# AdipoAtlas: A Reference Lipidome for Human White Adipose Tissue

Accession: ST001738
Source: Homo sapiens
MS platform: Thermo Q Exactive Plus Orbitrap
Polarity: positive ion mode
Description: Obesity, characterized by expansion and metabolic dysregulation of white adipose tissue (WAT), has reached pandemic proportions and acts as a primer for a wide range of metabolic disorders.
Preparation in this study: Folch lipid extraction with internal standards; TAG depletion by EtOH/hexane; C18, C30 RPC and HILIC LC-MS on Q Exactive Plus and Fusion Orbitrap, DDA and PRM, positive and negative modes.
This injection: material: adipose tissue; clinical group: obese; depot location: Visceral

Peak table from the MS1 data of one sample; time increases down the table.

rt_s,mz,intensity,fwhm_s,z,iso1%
7,203.995,1.4e6,26,-,-
7,205.994,6.8e5,26,-,-
8,218.009,1.1e6,3,-,-
8,161.968,9.1e5,9,-,-
8,158.978,6.8e5,8,1,12
10,218.009,1.1e6,5,-,-
10,164.967,8.8e5,6,-,-
10,201.072,1.5e6,9,1,15
11,181.028,2.7e6,7,-,-
11,165.051,2.0e6,9,-,-
11,202.994,1.5e6,8,-,-
11,210.058,1.1e6,38,1,13
12,177.981,1.8e6,29,-,-
14,201.072,1.5e6,16,-,-
15,165.051,2.3e6,3,-,-
15,320.958,5.4e5,23,-,-
15,151.098,2.5e6,4,1,8
15,153.113,2.0e6,4,-,-
15,165.113,1.7e6,2,1,10
15,178.109,1.1e6,4,1,12
15,192.124,1.1e6,2,1,9
15,190.109,8.7e5,4,-,-
15,180.124,6.5e5,4,-,-
15,194.140,5.7e5,5,-,-
15,204.124,5.2e5,3,1,15
15,206.140,5.1e5,2,-,-
15,167.093,4.6e5,6,-,-
15,217.119,4.5e5,4,-,-
16,202.994,1.7e6,8,-,-
16,158.154,1.3e6,17,-,-
18,161.968,8.7e5,6,-,-
18,193.986,4.8e5,24,-,-
18,164.967,7.6e5,6,-,-
19,162.969,1.3e6,4,-,-
19,165.113,1.2e6,4,-,-
19,176.093,6.0e5,10,-,-
20,228.069,5.2e5,31,-,-
20,199.039,3.1e6,23,1,7
20,165.051,2.2e6,7,-,-
20,200.004,2.2e6,31,-,-
20,183.061,2.1e6,25,1,7
21,201.997,5.1e5,31,-,-
21,161.082,5.4e5,2,-,-
22,164.967,7.0e5,2,-,-
22,177.055,7.9e5,29,-,-
23,171.149,6.5e5,34,1,14
24,161.968,7.9e5,3,-,-
24,211.012,1.5e6,26,-,-
24,176.023,1.3e6,25,-,-
24,158.154,1.3e6,13,-,-
24,164.967,6.7e5,10,-,-
26,167.129,5.8e5,4,-,-
27,165.051,2.1e6,10,1,6
27,151.098,1.6e6,4,1,9
27,153.113,1.4e6,4,-,-
27,165.113,1.1e6,4,-,-
27,178.109,7.3e5,4,1,10
27,190.109,7.3e5,3,-,-
27,192.124,7.1e5,4,-,-
27,176.093,5.2e5,4,-,-
29,165.048,1.3e6,6,-,-
29,184.003,7.4e5,6,-,-
29,243.117,6.8e5,6,1,20
29,445.223,4.5e5,5,1,19
30,440.267,2.3e6,6,1,20
30,201.976,1.2e6,6,1,6
30,292.284,8.9e5,5,-,-
30,215.978,5.1e5,6,-,-
30,275.258,7.3e5,5,1,19
30,372.241,6.6e5,5,1,18
30,202.013,4.9e5,6,-,-
31,416.267,2.6e6,5,1,21
31,364.342,1.0e6,5,1,22
31,444.299,9.7e5,6,1,25
31,319.284,8.9e5,6,-,-
31,178.109,6.2e5,4,-,-
31,355.215,5.1e5,5,1,15
31,421.223,4.8e5,5,1,23
31,460.294,2.5e6,5,1,21
31,336.311,2.1e6,5,1,19
31,213.033,1.6e6,5,1,8
31,504.320,1.2e6,6,1,25
31,380.337,1.0e6,5,1,21
31,488.325,9.7e5,5,1,26
31,408.368,6.1e5,5,1,25
32,492.324,8.4e5,4,1,28
32,475.297,5.9e5,4,1,33
32,532.352,5.5e5,6,1,26
32,153.114,1.1e6,4,-,-
32,192.124,5.8e5,4,-,-
34,870.755,2.5e6,6,-,-
34,844.739,2.5e6,6,1,57
34,896.770,1.7e6,6,-,-
34,892.797,1.0e6,5,1,67
34,924.802,9.9e5,5,-,-
34,922.787,8.5e5,6,1,67
34,888.766,6.7e5,4,1,60
34,894.755,5.0e5,3,-,-
34,926.818,4.9e5,3,1,67
35,708.511,2.0e6,4,1,55
35,890.781,1.2e6,5,-,-
35,864.766,1.1e6,4,-,-
35,764.676,9.9e5,5,1,39
35,935.644,8.2e5,5,-,-
35,862.751,6.3e5,2,-,-
35,868.739,5.2e5,3,-,-
35,836.771,4.6e5,2,-,-
35,976.651,4.5e5,3,1,56
35,427.265,9.2e5,2,3,99
35,425.288,8.4e5,2,-,-
35,521.992,7.9e5,2,-,-
35,391.495,7.0e5,2,-,-
35,391.746,6.9e5,2,-,-
36,423.326,2.1e6,4,-,-
36,324.217,1.3e6,4,-,-
36,570.444,1.2e6,8,-,-
36,516.442,9.9e5,5,-,-
36,498.804,8.7e5,2,-,-
37,165.091,3.2e6,4,-,-
37,674.463,3.1e6,4,-,-
37,403.233,2.8e6,4,-,-
37,568.428,2.7e6,4,1,58
37,566.412,2.4e6,6,1,37
37,578.587,2.2e6,5,-,-
37,606.619,2.2e6,6,1,35
37,433.331,2.2e6,4,-,-
37,583.377,2.1e6,2,2,60
37,632.635,2.0e6,5,-,-
37,660.557,1.9e6,5,-,-
37,766.692,1.8e6,6,1,45
37,530.457,1.8e6,5,1,40
37,934.640,1.7e6,5,-,-
37,630.619,1.5e6,5,-,-
37,431.316,1.4e6,3,-,-
37,430.369,1.4e6,2,-,-
37,422.311,1.4e6,4,-,-
37,658.541,1.4e6,4,-,-
37,564.397,1.4e6,5,-,-
37,1108.846,1.2e6,3,1,82
37,725.468,1.2e6,4,-,-
37,466.338,1.1e6,4,-,-
37,172.116,1.1e6,4,-,-
37,447.384,1.1e6,5,-,-
37,287.237,1.0e6,3,-,-
37,598.541,1.0e6,4,-,-
37,417.337,1.0e6,3,-,-
37,377.005,9.9e5,3,-,-
37,361.222,9.8e5,4,-,-
37,383.331,9.4e5,5,-,-
37,378.285,9.2e5,3,-,-
37,713.422,8.5e5,2,-,-
37,536.166,8.4e5,3,-,-
37,205.123,8.3e5,4,-,-
37,581.399,8.0e5,2,-,-
37,548.301,7.5e5,3,-,-
37,283.149,7.3e5,4,-,-
37,388.342,6.9e5,2,-,-
37,440.410,2.8e6,3,-,-
37,620.598,2.4e6,4,1,43
37,333.300,1.7e6,3,-,-
37,319.284,1.3e6,4,-,-
37,662.572,1.3e6,4,-,-
37,466.426,1.2e6,4,-,-
37,867.526,1.1e6,3,-,-
37,307.263,1.0e6,4,-,-
37,223.097,9.4e5,5,-,-
37,305.168,8.8e5,4,-,-
37,325.201,8.7e5,7,-,-
37,293.248,7.3e5,5,-,-
37,591.498,6.8e5,4,-,-
38,520.509,3.6e6,3,1,44
38,460.269,3.5e6,3,-,-
38,150.027,3.2e6,4,-,-
38,794.724,2.9e6,6,1,69
38,394.316,2.9e6,3,-,-
38,221.117,2.9e6,4,-,-
38,601.519,2.9e6,6,-,-
38,289.274,2.9e6,3,-,-
38,350.327,2.9e6,3,-,-
38,536.504,2.8e6,4,1,38
38,247.227,2.8e6,3,-,-
38,163.075,2.7e6,3,-,-
38,565.404,2.7e6,4,-,-
38,792.708,2.6e6,5,1,66
38,336.311,2.4e6,3,-,-
38,306.300,2.4e6,3,-,-
38,336.326,2.3e6,3,-,-
38,463.378,2.2e6,4,-,-
38,547.472,2.2e6,5,-,-
38,311.258,2.2e6,5,1,24
38,554.478,2.2e6,4,-,-
38,521.457,2.2e6,5,-,-
38,599.391,2.1e6,6,-,-
38,275.258,2.1e6,3,-,-
38,416.366,2.1e6,4,-,-
38,337.274,2.0e6,4,-,-
38,371.316,2.0e6,4,-,-
38,806.562,2.0e6,3,-,-
38,350.290,1.9e6,3,-,-
38,586.542,1.8e6,5,-,-
38,862.627,1.7e6,3,-,-
38,419.315,1.7e6,4,-,-
38,622.614,1.7e6,4,-,-
38,523.473,1.5e6,4,-,-
38,617.513,1.5e6,5,-,-
38,399.251,1.5e6,4,-,-
38,526.361,1.5e6,4,-,-
38,422.348,1.4e6,3,-,-
38,626.499,1.4e6,3,-,-
38,282.279,1.3e6,3,-,-
38,418.244,1.3e6,3,-,-
38,372.275,1.3e6,3,-,-
38,404.350,1.3e6,4,-,-
38,343.154,1.3e6,4,-,-
38,281.138,1.2e6,3,-,-
38,354.300,1.2e6,3,-,-
38,510.489,1.2e6,3,-,-
38,284.295,1.2e6,3,-,-
38,344.243,1.1e6,3,-,-
38,349.237,1.0e6,4,-,-
38,352.321,1.0e6,3,-,-
38,354.337,1.0e6,3,-,-
38,619.530,1.0e6,5,-,-
38,423.347,9.8e5,4,-,-
38,414.322,9.6e5,4,-,-
38,378.321,9.4e5,3,-,-
38,593.414,9.2e5,6,-,-
38,468.441,9.2e5,4,-,-
38,460.255,9.1e5,9,-,-
38,342.300,9.0e5,4,-,-
38,409.310,8.8e5,5,-,-
38,524.476,8.7e5,4,-,-
38,292.285,8.7e5,3,-,-
38,264.253,7.7e5,5,-,-
38,329.211,7.4e5,2,-,-
38,360.180,7.4e5,3,-,-
38,151.075,7.0e5,4,-,-
38,510.364,7.0e5,3,-,-
38,281.211,7.0e5,2,-,-
38,289.237,7.0e5,2,-,-
38,321.243,6.5e5,5,-,-
38,289.253,6.4e5,2,-,-
38,239.201,5.2e5,8,-,-
38,250.119,3.6e6,4,-,-
38,164.040,2.8e6,3,-,-
38,358.201,2.7e6,4,-,-
38,327.008,2.2e6,3,-,-
38,219.174,2.1e6,6,-,-
38,305.248,2.0e6,4,-,-
38,239.085,2.0e6,3,-,-
38,573.488,1.9e6,5,-,-
38,233.175,1.8e6,4,-,-
38,665.460,1.8e6,6,-,-
38,211.054,1.8e6,6,-,-
38,227.201,1.8e6,3,-,-
38,285.242,1.7e6,4,-,-
38,558.510,1.7e6,6,-,-
38,664.660,1.6e6,5,-,-
38,329.005,1.6e6,3,-,-
38,551.504,1.6e6,5,-,-
38,237.185,1.5e6,3,-,-
38,239.128,1.4e6,3,-,-
38,291.253,1.4e6,12,-,-
38,298.274,1.4e6,2,-,-
38,273.185,1.3e6,3,-,-
38,323.222,1.3e6,3,-,-
38,253.144,1.3e6,3,-,-
38,225.149,1.2e6,2,-,-
38,155.047,1.2e6,3,-,-
38,151.112,1.2e6,5,-,-
38,225.196,1.2e6,2,-,-
38,181.122,1.2e6,2,-,-
38,223.169,1.2e6,2,-,-
38,269.248,1.2e6,4,-,-
38,253.180,1.2e6,3,-,-
38,249.185,1.2e6,5,-,-
38,193.086,1.1e6,4,-,-
38,191.180,1.1e6,9,-,-
38,289.216,1.1e6,3,-,-
38,364.342,1.0e6,5,-,-
38,235.169,1.0e6,15,-,-
38,273.221,1.0e6,3,-,-
38,305.269,8.3e5,3,-,-
38,197.038,8.3e5,4,-,-
38,255.196,8.1e5,3,-,-
38,161.096,6.7e5,4,-,-
38,206.077,6.6e5,8,-,-
38,241.180,6.2e5,3,-,-
39,163.098,1.0e6,9,-,-
40,228.069,8.5e5,24,-,-
40,194.067,5.5e5,5,-,-
41,443.334,1.1e6,4,-,-
41,186.149,1.4e6,5,-,-
41,159.077,1.4e6,3,-,-
41,357.300,9.7e5,15,-,-
41,201.160,9.6e5,5,-,-
41,157.097,6.7e5,4,-,-
41,175.108,6.3e5,4,-,-
41,374.327,5.9e5,12,-,-
41,331.284,5.3e5,4,-,-
42,182.129,1.0e6,5,-,-
42,159.113,8.1e5,5,-,-
43,473.265,3.5e6,3,-,-
43,437.194,3.2e6,2,-,-
43,860.603,2.9e6,3,-,-
43,443.298,2.4e6,2,-,-
43,170.129,1.5e6,9,-,-
43,453.167,1.4e6,8,-,-
43,521.336,1.2e6,11,-,-
43,184.145,1.1e6,9,-,-
43,174.149,1.0e6,5,-,-
43,399.272,9.2e5,7,-,-
43,160.133,8.8e5,2,-,-
43,157.134,8.6e5,5,-,-
43,457.277,8.1e5,5,-,-
43,559.302,7.8e5,4,-,-
43,377.290,7.4e5,7,-,-
43,322.259,7.0e5,8,-,-
43,184.082,6.8e5,5,-,-
43,297.106,5.2e5,4,-,-
43,263.121,5.1e5,6,-,-
43,353.269,4.7e5,3,-,-
43,238.099,3.1e6,6,-,-
43,245.111,1.7e6,7,-,-
43,249.206,1.2e6,10,-,-
43,867.526,7.3e5,2,-,-
43,213.149,6.0e5,7,-,-
43,314.269,4.8e5,3,-,-
44,490.216,1.2e6,3,-,-
44,289.154,5.3e5,4,-,-
44,235.191,1.3e6,7,-,-
45,394.353,3.5e6,6,1,26
45,458.348,1.1e6,5,-,-
45,219.095,2.4e6,8,-,-
45,231.116,2.1e6,29,-,-
45,366.322,2.0e6,6,-,-
45,308.280,1.8e6,8,-,-
45,276.134,1.8e6,7,-,-
45,300.199,1.6e6,3,-,-
45,252.217,1.4e6,6,-,-
45,408.368,1.4e6,7,-,-
45,196.118,1.3e6,7,-,-
45,240.096,1.1e6,5,-,-
45,363.311,1.1e6,5,-,-
45,200.201,9.7e5,6,-,-
45,331.217,7.5e5,4,-,-
45,169.086,6.8e5,4,-,-
46,285.079,3.3e6,6,-,-
46,306.243,2.9e6,5,-,-
46,179.091,2.7e6,6,-,-
46,330.264,2.7e6,6,-,-
46,211.169,2.6e6,8,-,-
46,234.124,2.5e6,5,-,-
46,227.164,2.4e6,8,-,-
46,256.227,2.2e6,5,-,-
46,183.102,1.8e6,11,-,-
46,466.374,1.8e6,6,-,-
46,352.306,1.6e6,5,-,-
46,268.212,1.6e6,4,-,-
46,227.212,1.6e6,8,-,-
46,209.074,1.4e6,5,-,-
46,211.133,1.4e6,9,-,-
46,200.165,1.3e6,4,-,-
46,352.321,1.2e6,6,-,-
46,280.264,1.2e6,5,-,-
46,340.349,1.2e6,9,-,-
46,296.243,1.1e6,5,-,-
46,252.144,1.1e6,5,-,-
46,244.206,1.0e6,3,-,-
46,153.091,1.0e6,10,-,-
46,287.076,1.0e6,8,-,-
46,195.138,9.5e5,6,-,-
46,199.189,9.5e5,7,-,-
46,279.217,9.3e5,4,-,-
46,377.326,9.3e5,5,-,-
46,360.238,9.2e5,13,-,-
46,242.212,8.9e5,3,-,-
46,367.105,8.5e5,7,-,-
46,538.432,8.5e5,3,-,-
46,237.133,8.3e5,7,-,-
46,197.117,8.2e5,7,-,-
46,362.226,8.0e5,3,-,-
46,341.089,6.8e5,3,-,-
46,183.138,5.7e5,5,-,-
46,270.243,3.7e6,4,-,-
46,396.332,3.4e6,4,-,-
46,464.446,3.3e6,8,-,-
46,608.525,3.0e6,8,1,54
46,577.519,3.0e6,8,1,44
46,221.074,2.6e6,5,-,-
46,324.290,2.6e6,6,-,-
46,180.059,2.5e6,6,-,-
46,193.097,2.4e6,5,-,-
46,510.400,2.3e6,4,-,-
46,452.395,2.3e6,5,-,-
46,317.157,2.2e6,5,-,-
46,295.175,2.2e6,5,-,-
46,245.100,2.1e6,4,-,-
46,193.159,2.1e6,6,-,-
46,336.326,2.0e6,7,-,-
